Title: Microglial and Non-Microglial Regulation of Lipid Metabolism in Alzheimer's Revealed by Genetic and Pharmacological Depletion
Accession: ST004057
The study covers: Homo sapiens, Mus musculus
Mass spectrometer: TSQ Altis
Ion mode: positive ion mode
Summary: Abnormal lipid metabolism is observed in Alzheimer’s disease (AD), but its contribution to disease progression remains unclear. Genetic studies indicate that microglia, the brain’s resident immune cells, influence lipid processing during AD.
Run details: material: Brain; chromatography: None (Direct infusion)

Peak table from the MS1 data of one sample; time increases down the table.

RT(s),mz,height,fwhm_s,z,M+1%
373,663.7,2.8e5,9,-,-
373,660.5,2.6e5,33,-,-
373,954.7,2.6e5,8,-,-
373,672.1,2.6e5,14,-,-
373,958.4,2.5e5,15,-,-
373,642.0,2.0e5,10,-,-
374,903.9,2.8e5,18,-,-
374,955.3,2.6e5,7,1,74
374,667.2,2.5e5,12,-,-
374,971.6,2.4e5,35,-,-
374,699.1,2.3e5,8,-,-
374,903.2,1.6e5,6,-,-
375,726.8,2.7e5,14,-,-
375,917.9,2.4e5,9,-,-
375,601.9,2.1e5,10,-,-
375,702.0,2.1e5,4,-,-
375,975.3,2.0e5,10,-,-
376,690.7,2.8e5,24,-,-
376,677.4,2.6e5,51,-,-
376,981.2,2.6e5,24,-,-
376,961.1,2.5e5,6,-,-
376,978.7,2.3e5,12,-,-
376,871.5,3.3e5,51,-,-
376,643.5,3.0e5,24,-,-
376,629.5,2.7e5,6,-,-
376,968.9,2.3e5,25,1,74
376,656.0,2.3e5,2,-,-
376,720.2,2.1e5,14,-,-
376,690.1,2.1e5,14,-,-
377,820.8,3.6e5,7,-,-
377,974.6,3.5e5,22,-,-
377,963.6,3.1e5,62,-,-
377,715.4,3.1e5,25,-,-
377,686.6,2.9e5,26,-,-
377,688.3,2.8e5,7,-,-
377,727.7,2.6e5,18,-,-
377,920.4,2.5e5,6,-,-
377,627.0,2.3e5,9,-,-
377,611.3,2.1e5,8,-,-
377,970.9,1.9e5,7,-,-
377,965.3,1.9e5,10,-,-
377,987.1,1.7e5,14,-,-
378,998.5,2.9e5,36,1,68
378,661.9,2.7e5,15,-,-
378,871.0,2.7e5,12,-,-
378,876.4,2.5e5,5,-,-
378,676.0,2.4e5,14,-,-
378,952.0,2.4e5,5,-,-
378,858.9,2.2e5,13,-,-
378,977.3,2.2e5,20,-,-
378,989.3,2.0e5,6,-,-
379,911.6,2.8e5,6,-,-
379,706.7,2.7e5,19,-,-
379,845.0,2.6e5,12,-,-
379,665.8,2.3e5,19,-,-
379,913.0,2.3e5,11,-,-
380,881.7,3.4e5,24,-,-
380,728.8,2.7e5,36,1,63
380,640.0,2.0e5,7,-,-
380,985.0,1.7e5,5,-,-
380,943.8,3.5e5,4,-,-
380,745.9,2.9e5,10,-,-
380,702.6,2.8e5,14,-,-
380,646.9,2.7e5,10,-,-
380,893.8,2.6e5,15,-,-
380,647.9,2.6e5,7,-,-
380,719.6,2.6e5,47,-,-
380,890.2,2.4e5,7,-,-
380,995.2,2.1e5,10,-,-
380,713.8,2.0e5,10,-,-
380,623.0,1.9e5,11,-,-
381,687.9,3.0e5,16,-,-
381,824.7,3.0e5,5,-,-
381,982.3,2.2e5,12,-,-
381,927.0,2.0e5,12,-,-
382,703.6,3.1e5,39,-,-
382,884.0,2.5e5,16,-,-
382,924.0,2.0e5,17,-,-
382,992.0,2.0e5,23,-,-
383,614.3,2.8e5,10,-,-
383,914.1,2.8e5,35,-,-
383,890.8,2.1e5,6,-,-
384,892.3,2.9e5,4,-,-
384,728.5,2.6e5,75,-,-
384,613.3,2.5e5,21,-,-
384,926.5,2.5e5,45,-,-
384,684.5,3.5e5,30,-,-
384,641.1,3.3e5,25,-,-
384,602.7,2.4e5,7,-,-
384,957.0,1.8e5,18,-,-
385,748.9,3.3e5,24,-,-
385,709.7,3.1e5,8,-,-
385,748.0,3.1e5,7,-,-
385,617.0,2.8e5,7,-,-
385,867.8,2.8e5,6,-,-
385,610.8,2.8e5,51,-,-
386,727.3,3.7e5,5,-,-
386,900.5,3.6e5,14,-,-
386,928.0,2.7e5,24,-,-
386,910.1,2.4e5,3,-,-
